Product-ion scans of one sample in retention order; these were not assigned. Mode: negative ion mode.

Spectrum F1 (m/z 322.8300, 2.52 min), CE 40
strong (>30%): 202.079
medium (5-30%): 203.083
weak (<5%): 57.056 202.103 254.863 308.281 315.882

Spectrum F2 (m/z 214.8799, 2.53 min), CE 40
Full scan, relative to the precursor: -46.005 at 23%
strong (>30%): 202.079
medium (5-30%): 122.894 186.898 203.083
weak (<5%): 61.989 74.914 90.943 149.815 190.126

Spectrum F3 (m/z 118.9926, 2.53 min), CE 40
strong (>30%): 40.368 88.475 93.638 118.993

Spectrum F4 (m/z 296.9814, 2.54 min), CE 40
strong (>30%): 112.986 202.079
medium (5-30%): 68.996 203.082
weak (<5%): 136.911 138.906 292.747

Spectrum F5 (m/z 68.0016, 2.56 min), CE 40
strong (>30%): 40.007 41.559 48.865 50.004 62.580 68.002

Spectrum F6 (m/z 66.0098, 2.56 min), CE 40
strong (>30%): 66.010
medium (5-30%): 44.154 47.782 53.889

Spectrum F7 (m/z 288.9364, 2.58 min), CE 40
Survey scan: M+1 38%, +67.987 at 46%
strong (>30%): 174.956 202.079
medium (5-30%): 118.966 130.984 146.961 158.979 203.083
weak (<5%): 58.898 60.091 72.883 102.126 102.989

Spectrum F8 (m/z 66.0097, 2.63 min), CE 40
strong (>30%): 66.010
medium (5-30%): 47.371
weak (<5%): 63.830

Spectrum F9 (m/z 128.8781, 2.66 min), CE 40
strong (>30%): 44.998 128.878
medium (5-30%): 79.091

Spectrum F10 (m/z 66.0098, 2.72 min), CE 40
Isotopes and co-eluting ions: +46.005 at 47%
strong (>30%): 66.010
medium (5-30%): 56.730

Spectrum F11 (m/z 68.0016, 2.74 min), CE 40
strong (>30%): 46.243 50.938 56.349 56.353 56.652 57.213 57.697 59.674 62.058

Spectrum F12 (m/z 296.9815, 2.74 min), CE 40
strong (>30%): 112.985 202.079
medium (5-30%): 68.996 203.083
weak (<5%): 121.084 134.836

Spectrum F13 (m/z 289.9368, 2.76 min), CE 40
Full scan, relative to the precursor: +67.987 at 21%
strong (>30%): 202.079
medium (5-30%): 129.972 145.967 155.952 199.943 203.082
weak (<5%): 104.928

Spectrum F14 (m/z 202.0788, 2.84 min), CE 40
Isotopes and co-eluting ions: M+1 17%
strong (>30%): 202.079
weak (<5%): 54.120 57.570 62.325 79.433 79.601 81.815 108.360

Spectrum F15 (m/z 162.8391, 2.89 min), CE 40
strong (>30%): 118.993
medium (5-30%): 44.998 162.839
weak (<5%): 75.003

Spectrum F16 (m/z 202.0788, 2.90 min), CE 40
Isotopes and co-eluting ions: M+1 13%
strong (>30%): 202.079
medium (5-30%): 156.955 184.950
weak (<5%): 57.048 65.973 98.115

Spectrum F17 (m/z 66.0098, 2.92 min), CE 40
strong (>30%): 66.010
medium (5-30%): 42.499 43.529 45.631

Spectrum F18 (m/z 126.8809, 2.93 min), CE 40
strong (>30%): 126.881
medium (5-30%): 71.935 82.989 121.957

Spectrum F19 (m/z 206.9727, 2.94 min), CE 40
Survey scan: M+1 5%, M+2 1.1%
strong (>30%): 61.988 163.929 202.079
medium (5-30%): 75.003 87.925 103.920 118.993 119.939 119.997 162.983 163.986 203.082
weak (<5%): 76.007 97.051 101.941 117.936 145.930

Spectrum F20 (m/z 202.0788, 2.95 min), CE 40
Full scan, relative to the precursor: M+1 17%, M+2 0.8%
strong (>30%): 202.079
medium (5-30%): 156.955 184.952
weak (<5%): 68.074 155.125 156.997 176.790

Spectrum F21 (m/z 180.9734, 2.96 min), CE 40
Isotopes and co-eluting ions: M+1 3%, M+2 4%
strong (>30%): 68.996 92.994 112.986 136.984 137.987
medium (5-30%): 56.014 68.970 93.997

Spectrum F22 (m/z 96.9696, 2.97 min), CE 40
strong (>30%): 78.959 96.970
weak (<5%): 47.773 48.125 57.541

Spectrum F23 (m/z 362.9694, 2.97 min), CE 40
strong (>30%): 202.079
medium (5-30%): 168.990 203.083 318.978
weak (<5%): 118.993 147.122 197.986

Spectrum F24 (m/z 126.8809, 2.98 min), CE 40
strong (>30%): 126.881
medium (5-30%): 64.024 82.990

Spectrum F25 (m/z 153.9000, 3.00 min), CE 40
strong (>30%): 61.988 123.902 141.913
medium (5-30%): 47.434 49.373 59.744 60.158 71.343 83.514 119.469 122.302

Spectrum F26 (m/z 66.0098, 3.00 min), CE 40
strong (>30%): 66.010

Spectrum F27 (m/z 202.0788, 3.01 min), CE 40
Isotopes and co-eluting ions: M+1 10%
strong (>30%): 202.079
medium (5-30%): 156.956 184.951

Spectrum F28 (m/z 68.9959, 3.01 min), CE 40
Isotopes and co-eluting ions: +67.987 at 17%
strong (>30%): 68.996
medium (5-30%): 44.602 53.072 64.893

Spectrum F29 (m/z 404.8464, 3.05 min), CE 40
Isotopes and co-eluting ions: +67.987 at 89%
strong (>30%): 102.949 146.939 202.079
medium (5-30%): 58.959 190.928 203.083
weak (<5%): 113.139

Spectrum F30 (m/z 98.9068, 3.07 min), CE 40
strong (>30%): 98.907
medium (5-30%): 90.058

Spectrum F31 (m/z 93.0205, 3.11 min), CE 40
strong (>30%): 44.998 47.002 93.021
medium (5-30%): 66.010
weak (<5%): 53.062

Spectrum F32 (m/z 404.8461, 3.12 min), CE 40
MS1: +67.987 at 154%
strong (>30%): 102.949 146.939 202.079
medium (5-30%): 58.959 190.929 203.083
weak (<5%): 138.110

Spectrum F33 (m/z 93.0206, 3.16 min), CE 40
strong (>30%): 44.998 47.002 93.021
medium (5-30%): 65.015 66.010

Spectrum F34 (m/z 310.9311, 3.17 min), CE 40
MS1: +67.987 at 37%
strong (>30%): 174.956 202.079
medium (5-30%): 136.910 146.961 152.905 183.012 196.895 203.081
weak (<5%): 92.920 108.878

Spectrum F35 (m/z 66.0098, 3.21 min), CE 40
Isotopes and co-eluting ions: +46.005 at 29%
strong (>30%): 66.010
medium (5-30%): 45.532 51.836 52.816 60.044
weak (<5%): 59.118

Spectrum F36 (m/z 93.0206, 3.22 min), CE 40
strong (>30%): 44.998 47.002 93.021
medium (5-30%): 65.015
weak (<5%): 42.996 49.961

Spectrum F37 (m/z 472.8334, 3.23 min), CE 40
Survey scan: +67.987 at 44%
strong (>30%): 102.949 146.939 190.928 202.079
medium (5-30%): 203.083
weak (<5%): 58.959

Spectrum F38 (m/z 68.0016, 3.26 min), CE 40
strong (>30%): 40.534 53.014 68.002

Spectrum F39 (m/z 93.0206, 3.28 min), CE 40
strong (>30%): 44.998 47.002 93.021
medium (5-30%): 65.015 66.010
weak (<5%): 61.962

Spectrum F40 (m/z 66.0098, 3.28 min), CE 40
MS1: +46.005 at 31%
strong (>30%): 66.010
medium (5-30%): 41.759 44.133 51.414

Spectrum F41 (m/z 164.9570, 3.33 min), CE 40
strong (>30%): 78.959 96.970
medium (5-30%): 136.933

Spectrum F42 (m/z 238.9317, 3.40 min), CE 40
strong (>30%): 202.079
medium (5-30%): 102.957 193.072 203.083
weak (<5%): 82.901

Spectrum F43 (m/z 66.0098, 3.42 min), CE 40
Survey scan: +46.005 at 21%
strong (>30%): 66.010
medium (5-30%): 61.383
weak (<5%): 61.797

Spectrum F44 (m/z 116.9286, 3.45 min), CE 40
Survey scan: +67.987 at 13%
strong (>30%): 116.929
medium (5-30%): 99.926
weak (<5%): 44.919 54.054 70.014 73.030

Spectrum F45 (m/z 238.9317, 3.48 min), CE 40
strong (>30%): 202.079
medium (5-30%): 102.957 193.072 203.081
weak (<5%): 58.044

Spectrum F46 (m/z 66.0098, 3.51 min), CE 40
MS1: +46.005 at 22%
strong (>30%): 66.010
medium (5-30%): 40.983
weak (<5%): 45.518 56.138

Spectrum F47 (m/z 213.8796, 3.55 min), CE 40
strong (>30%): 122.894 202.079
medium (5-30%): 61.989 168.888 178.903 186.897 203.082

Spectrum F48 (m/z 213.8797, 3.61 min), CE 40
strong (>30%): 202.079
medium (5-30%): 61.989 122.894 178.903 186.898 203.083

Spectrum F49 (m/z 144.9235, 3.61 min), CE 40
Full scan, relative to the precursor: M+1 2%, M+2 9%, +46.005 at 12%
strong (>30%): 61.988

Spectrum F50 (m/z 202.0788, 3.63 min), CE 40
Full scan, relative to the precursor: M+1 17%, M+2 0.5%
strong (>30%): 202.079
medium (5-30%): 100.934 114.949 117.929
weak (<5%): 61.988

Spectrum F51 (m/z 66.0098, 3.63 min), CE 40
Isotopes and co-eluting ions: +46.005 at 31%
strong (>30%): 66.010
medium (5-30%): 52.907

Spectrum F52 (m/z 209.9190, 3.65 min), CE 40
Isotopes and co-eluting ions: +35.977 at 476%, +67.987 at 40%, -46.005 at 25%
strong (>30%): 202.079
medium (5-30%): 61.988 89.926 117.920 119.924 163.914 203.083
weak (<5%): 79.915

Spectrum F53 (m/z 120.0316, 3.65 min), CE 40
strong (>30%): 61.988
medium (5-30%): 93.021 120.032

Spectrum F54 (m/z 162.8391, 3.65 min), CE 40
strong (>30%): 118.993
medium (5-30%): 61.988 162.839

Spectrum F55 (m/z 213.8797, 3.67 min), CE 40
strong (>30%): 122.894 186.898 202.079
medium (5-30%): 61.989 168.888 178.903 203.082
weak (<5%): 74.021 198.924 210.867

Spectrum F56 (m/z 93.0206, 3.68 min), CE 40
strong (>30%): 44.998 47.002 93.021
medium (5-30%): 65.015 66.010

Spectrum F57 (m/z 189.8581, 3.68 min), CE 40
strong (>30%): 61.988 143.866 189.860
medium (5-30%): 145.900 161.876
weak (<5%): 161.893

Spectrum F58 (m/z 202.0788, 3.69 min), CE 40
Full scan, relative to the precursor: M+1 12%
strong (>30%): 202.079
medium (5-30%): 86.954 114.949 117.929
weak (<5%): 70.959 74.944 75.925

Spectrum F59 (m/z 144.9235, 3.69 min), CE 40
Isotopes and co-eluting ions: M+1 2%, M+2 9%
strong (>30%): 61.988
weak (<5%): 102.932

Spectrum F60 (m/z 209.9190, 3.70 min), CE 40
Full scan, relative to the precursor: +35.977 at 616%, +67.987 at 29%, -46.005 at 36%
strong (>30%): 202.079
medium (5-30%): 61.988 89.926 117.921 119.923 163.914 203.082
weak (<5%): 83.914 204.231

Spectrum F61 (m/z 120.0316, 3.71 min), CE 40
strong (>30%): 61.988
medium (5-30%): 93.021 120.031

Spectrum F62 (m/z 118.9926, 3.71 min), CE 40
strong (>30%): 56.894 66.010 118.992

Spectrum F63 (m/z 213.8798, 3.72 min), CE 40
strong (>30%): 122.894 186.898 202.079
medium (5-30%): 61.989 178.904 203.082
weak (<5%): 168.887

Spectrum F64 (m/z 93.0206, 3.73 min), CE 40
strong (>30%): 44.998 47.002 93.021
medium (5-30%): 65.015 66.010

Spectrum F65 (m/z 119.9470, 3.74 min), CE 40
strong (>30%): 61.988
medium (5-30%): 93.021 119.947
weak (<5%): 66.010

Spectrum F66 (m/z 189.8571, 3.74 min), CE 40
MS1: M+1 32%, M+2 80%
strong (>30%): 61.988 143.866
medium (5-30%): 145.900 161.876 189.860

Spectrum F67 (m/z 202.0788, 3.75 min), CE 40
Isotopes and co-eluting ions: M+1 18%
strong (>30%): 202.079
medium (5-30%): 61.988 86.955 114.949 117.929
weak (<5%): 70.960 131.847 139.024

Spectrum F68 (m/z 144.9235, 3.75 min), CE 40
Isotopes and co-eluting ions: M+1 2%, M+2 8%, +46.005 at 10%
strong (>30%): 61.988
weak (<5%): 102.932

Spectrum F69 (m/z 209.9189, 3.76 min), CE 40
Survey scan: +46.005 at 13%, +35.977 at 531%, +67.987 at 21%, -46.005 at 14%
strong (>30%): 202.079
medium (5-30%): 61.988 89.926 119.924 163.914 203.083
weak (<5%): 117.921 165.929 202.054

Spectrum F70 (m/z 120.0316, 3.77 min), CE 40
strong (>30%): 61.988 120.032
medium (5-30%): 93.021

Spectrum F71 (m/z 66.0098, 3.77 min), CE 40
strong (>30%): 66.010
medium (5-30%): 40.202 53.296 63.049

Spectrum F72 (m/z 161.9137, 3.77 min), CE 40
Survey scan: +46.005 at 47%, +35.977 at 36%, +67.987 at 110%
strong (>30%): 61.988 115.921
medium (5-30%): 47.047 55.068 85.007 161.912

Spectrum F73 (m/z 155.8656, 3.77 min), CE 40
strong (>30%): 155.865
medium (5-30%): 57.976 84.951 135.521

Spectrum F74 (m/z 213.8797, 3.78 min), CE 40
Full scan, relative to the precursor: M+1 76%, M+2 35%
strong (>30%): 122.894 186.898 202.079
medium (5-30%): 61.988 168.887 178.903 203.082

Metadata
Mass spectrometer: Thermo Orbitrap Exploris 240
Run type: pooled QC
Run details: treatment factor: No Treatment; chromatography: HILIC; Acquity BEH (50 mm length × 2.1 mm i.d. 1.7 µm particle size); material: Plant
Data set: Untargeted analysis of Gastrolobium bilobum
